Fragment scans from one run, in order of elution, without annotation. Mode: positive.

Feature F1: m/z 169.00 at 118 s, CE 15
52.9214:69 57.9202:57 67.0016:60 72.0133:60 73.8939:57 79.0834:57 82.0019:57 82.0114:100 96.0221:57 98.0478:67 105.0403:100 108.0936:93 111.0243:100 123.9605:57 126.0183:100 127.9495:93 128.0681:100 129.9873:68 131.8241:57 133.0904:67 139.0236:57 140.0837:57

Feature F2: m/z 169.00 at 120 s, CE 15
57.0087:61 61.0105:55 62.0608:59 65.0503:55 69.9578:55 71.0957:55 71.8922:61 71.9710:55 85.0325:62 97.9701:57 100.8744:100 100.9959:66 104.8545:93 107.8533:81 117.0498:66 123.1533:100 124.8752:57 129.0519:100 131.0835:59 131.9074:71 134.1003:66 165.1670:72

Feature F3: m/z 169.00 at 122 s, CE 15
52.0133:86 52.9608:55 53.9077:55 53.9165:55 54.9181:55 60.0871:66 67.9995:66 80.0695:61 83.9300:59 89.9865:59 96.1284:59 106.9179:62 108.8474:59 112.1119:100 120.8770:59 123.0205:56 125.0980:59 137.9619:59 140.8519:61 141.9720:62 144.1119:59 164.1055:59

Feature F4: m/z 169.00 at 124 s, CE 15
50.0627:38 53.0789:36 53.9101:36 57.9898:36 59.9883:45 61.0292:45 61.0413:41 67.0367:70 86.0824:40 95.1288:66 96.0039:41 98.0003:38 101.9089:68 102.0063:68 102.1189:39 104.0038:50 109.9697:40 119.0223:100 126.0167:41 147.1075:70 162.8012:70 165.1541:56

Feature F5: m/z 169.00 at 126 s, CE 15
59.9598:65 64.9634:53 67.0400:59 67.9575:53 69.1006:56 74.9300:56 76.9327:56 78.0459:91 78.9905:56 82.0470:53 86.0330:53 92.9749:56 98.0631:62 100.0225:94 109.8732:59 122.8346:70 123.0570:66 127.0270:56 133.9873:56 142.0231:100 153.0021:76 157.9081:75

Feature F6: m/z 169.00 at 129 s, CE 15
58.0334:83 60.9406:50 62.9049:47 62.9847:47 64.8876:59 67.0112:47 70.9834:47 71.0626:50 71.0897:47 75.9895:89 79.1044:86 92.8951:50 105.0585:50 113.0602:56 116.9788:100 128.9646:56 129.9837:50 134.9357:50 143.8768:53 144.8168:59 154.0404:83 162.1574:56

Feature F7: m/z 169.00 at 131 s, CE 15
56.9132:30 62.0305:28 69.0744:27 75.8866:54 84.8708:33 95.8812:27 100.0769:100 107.8838:46 109.9348:30 110.1272:29 114.0885:27 117.0398:27 121.0535:41 121.1255:46 124.9728:29 129.8696:56 131.0669:27 136.0551:27 137.0369:78 154.0390:30 156.1664:29 157.0077:27

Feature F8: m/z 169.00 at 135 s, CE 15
67.9705:12 76.9883:12 77.9318:12 78.0531:20 84.0461:25 89.0477:14 90.9746:12 98.0609:25 100.0768:100 106.8632:13 108.9471:15 108.9625:19 111.8837:19 113.9383:13 120.9408:13 122.1306:12 123.0914:16 126.1578:14 135.8582:12 142.0997:12 145.8839:13 165.8004:12

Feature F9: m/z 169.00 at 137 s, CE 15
54.9500:47 62.9465:56 67.9108:55 68.9699:53 69.9633:50 81.9797:50 85.0980:56 95.0762:85 100.0746:100 101.0563:53 115.9297:91 120.0383:50 122.9919:53 123.0914:56 124.9967:50 129.1734:56 130.0939:55 134.9387:50 136.0761:56 141.9512:52 152.1241:60 163.9067:50

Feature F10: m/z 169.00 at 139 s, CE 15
57.0185:62 58.9069:61 63.0308:55 64.0061:55 64.0625:56 64.0908:55 67.9723:58 71.9459:58 74.0854:68 84.0095:61 84.0144:56 89.0842:94 92.8681:94 94.9420:97 100.0774:76 104.8578:65 106.0990:58 112.1537:65 129.8597:61 134.0508:74 144.9207:58 164.0743:100

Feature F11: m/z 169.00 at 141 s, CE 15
50.9416:65 51.0620:65 57.9128:100 61.0229:50 67.0045:50 69.0750:94 71.9144:50 71.9189:53 78.9451:53 90.9539:53 98.0587:75 105.0190:56 107.9667:56 111.8659:53 112.0630:59 133.1772:56 133.9052:59 134.9656:53 138.9153:53 151.0069:91 158.9812:69 166.1965:56

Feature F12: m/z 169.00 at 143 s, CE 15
51.0672:59 52.9147:59 55.0603:74 55.8962:81 60.0140:59 67.0780:59 68.1021:59 70.0584:100 71.0146:69 72.0968:81 78.9606:55 84.0516:94 92.9137:56 107.0504:72 119.0768:69 120.0998:62 121.9906:56 123.9497:56 125.0443:73 126.1624:59 140.1240:66 147.8607:69

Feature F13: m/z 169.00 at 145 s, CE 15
50.9775:50 55.0655:50 56.0108:53 62.9559:91 65.0427:50 65.9355:50 66.0740:53 67.0886:50 75.8962:50 77.0641:50 78.0321:50 82.9168:50 85.0926:50 93.9298:72 93.9898:50 98.8597:56 104.0925:100 115.9920:62 120.9646:59 131.8949:97 141.8132:53 153.9430:75

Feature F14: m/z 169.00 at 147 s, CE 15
56.0609:55 56.9792:66 58.9444:55 59.9601:55 60.0667:62 63.9122:59 66.9053:55 71.0883:61 78.0810:59 86.9116:59 89.8794:62 103.1191:66 103.8576:61 111.9554:62 116.9954:59 118.8899:59 124.9260:97 125.0975:58 129.0292:100 141.8158:66 148.8731:62 151.8513:59

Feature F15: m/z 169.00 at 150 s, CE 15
50.9386:55 54.0184:56 57.9581:55 62.9287:56 65.9634:53 66.9151:52 70.0455:53 70.0620:53 78.0909:59 86.0297:52 86.9384:59 92.9586:53 101.8521:53 102.9886:99 113.9056:69 119.8543:63 122.0790:100 130.0299:56 137.1058:53 138.9565:53 145.0562:59 153.0562:56

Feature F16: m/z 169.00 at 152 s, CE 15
52.9324:56 64.0174:50 64.8886:50 64.9189:56 67.9310:88 69.9913:100 75.9338:65 79.0963:88 82.0667:85 90.9218:68 93.0473:62 97.0173:85 111.0248:91 115.0380:85 120.9894:88 129.0150:88 135.9592:85 141.9407:88 145.0459:91 145.9534:53 156.1090:53 161.0872:85

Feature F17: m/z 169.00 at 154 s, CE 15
55.9800:52 56.9496:52 56.9641:52 65.0154:52 69.9921:52 73.0213:54 77.0564:100 86.9622:58 88.8972:91 94.0019:94 101.9973:54 104.9988:55 106.0802:52 108.0681:55 108.8549:55 110.8636:63 111.8756:54 113.0436:54 114.9855:88 124.9280:55 128.0173:61 138.0071:55

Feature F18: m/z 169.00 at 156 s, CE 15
67.0936:52 67.9417:61 71.9550:73 77.0350:52 83.0080:58 85.9157:52 92.0510:52 97.9444:52 100.0343:61 105.0481:52 110.0494:52 117.0496:94 119.0305:58 123.0773:52 129.0171:58 132.8856:52 139.9921:51 141.9031:91 145.9038:91 151.1090:79 152.0335:100 165.9909:55

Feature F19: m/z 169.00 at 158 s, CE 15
54.0060:50 62.9603:50 63.9523:56 63.9645:50 65.9141:50 68.0506:100 69.0704:55 69.8871:56 73.9575:91 80.9393:53 83.0119:62 86.9235:53 102.9221:53 112.1130:56 119.9191:53 120.1311:100 129.1538:53 143.9743:53 150.9644:53 152.0364:93 155.9861:55 161.1071:56

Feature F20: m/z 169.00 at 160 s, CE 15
53.0805:55 55.9934:53 65.9534:59 65.9703:56 70.9235:91 72.0976:59 75.9534:91 79.9978:62 82.1107:53 86.9056:55 86.9157:56 89.9740:55 91.8704:100 91.9977:59 95.0757:56 113.1535:59 122.1274:94 123.1220:56 137.9105:59 140.8596:56 147.8989:59 152.9414:84

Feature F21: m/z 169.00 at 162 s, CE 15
59.9262:57 64.8996:67 65.0455:63 69.9596:69 69.9830:96 72.8886:97 88.9013:59 93.8733:57 107.9804:87 111.8972:60 118.8793:57 124.9293:57 128.0430:60 130.8425:77 133.8643:57 134.0597:70 136.9176:100 140.0117:57 143.9642:57 146.0238:57 161.8297:63 164.9090:67

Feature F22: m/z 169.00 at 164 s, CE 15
50.9390:48 65.0864:50 70.0265:59 70.8861:48 71.0754:44 72.0739:48 76.8809:44 82.0113:44 89.9408:49 90.1206:75 93.9813:45 96.8624:62 115.0993:73 118.8845:44 120.9115:73 125.1243:48 129.1623:50 139.0519:100 142.1564:58 162.8921:45 162.9124:48 165.0371:73

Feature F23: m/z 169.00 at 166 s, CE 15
51.9481:39 66.9454:38 69.8901:69 70.0840:39 70.9257:69 71.0528:69 71.9755:38 77.0873:38 87.0808:39 98.0605:42 98.9328:38 100.0331:38 101.1032:80 106.0185:38 107.9526:64 109.1185:40 124.8800:69 132.9905:40 135.0806:53 147.1564:39 157.0306:39 166.0064:100

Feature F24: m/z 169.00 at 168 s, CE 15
51.0728:42 63.9453:42 64.9365:66 67.9269:45 68.0865:60 68.9070:42 70.9307:77 77.0739:43 87.1074:42 95.8793:43 99.0527:64 102.8711:76 107.0604:45 123.0792:52 123.9995:69 126.1019:69 128.8900:43 130.9041:100 132.0885:69 132.9435:67 133.0468:42 148.0600:43

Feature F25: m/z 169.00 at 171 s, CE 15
52.9686:100 60.9985:63 64.0291:54 67.9327:80 67.9360:54 71.9328:52 73.9314:58 74.8761:64 83.9175:58 85.0661:55 90.0087:52 93.9622:52 118.8954:54 129.1502:64 132.1414:63 134.0185:52 135.1345:61 136.1379:52 139.8587:85 147.1715:52 157.1427:61 166.7907:58

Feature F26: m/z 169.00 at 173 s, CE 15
64.9935:95 64.9980:57 68.0550:55 75.8857:56 80.0909:56 80.1026:57 83.0433:60 88.0172:92 90.8772:94 100.9874:57 102.9528:66 114.9943:60 116.8604:56 117.8349:100 118.8725:57 125.8939:95 128.8586:57 137.8231:63 142.0499:63 142.0759:57 142.0821:73 166.8693:63

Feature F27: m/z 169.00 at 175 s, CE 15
53.0141:39 67.0266:43 72.9935:44 72.9968:43 75.9276:73 77.0841:43 81.0990:43 90.0014:66 93.0852:39 93.8618:91 96.0476:66 98.0261:77 104.9519:43 122.9952:100 124.0411:50 125.0140:48 125.0972:41 129.8620:41 130.8602:43 135.1412:68 141.8548:45 160.0408:40

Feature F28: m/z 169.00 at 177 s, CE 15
60.9064:46 63.9785:50 65.9105:49 66.0756:46 68.0668:51 70.0496:100 75.9714:46 80.9857:46 82.9316:54 89.9817:46 93.0576:46 94.0504:84 95.0308:50 95.9835:61 100.0379:51 100.8851:63 104.9973:49 107.0104:51 109.8753:80 119.0561:49 129.9118:86 132.1674:49

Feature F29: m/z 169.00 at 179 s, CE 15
60.0786:53 66.0805:53 66.0858:53 67.0191:57 73.9381:63 75.0598:56 84.9045:77 88.0029:70 92.0966:59 98.9553:57 99.0696:97 107.8506:63 109.9318:60 114.1289:60 122.9409:57 123.8306:100 129.9014:93 132.1543:63 135.9126:57 136.8575:66 137.8779:60 166.2012:63

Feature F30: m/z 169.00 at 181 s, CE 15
65.9744:55 69.0630:56 69.9795:59 74.0600:100 75.0579:53 76.9575:53 87.1013:62 89.8976:53 91.9572:56 94.9626:55 96.1099:58 102.0215:55 107.0510:52 107.1090:94 118.9488:56 122.0565:53 129.8271:56 133.8495:53 135.8420:94 137.8846:56 141.1553:53 157.0140:53

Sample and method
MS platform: Waters SYNAPT G2-S
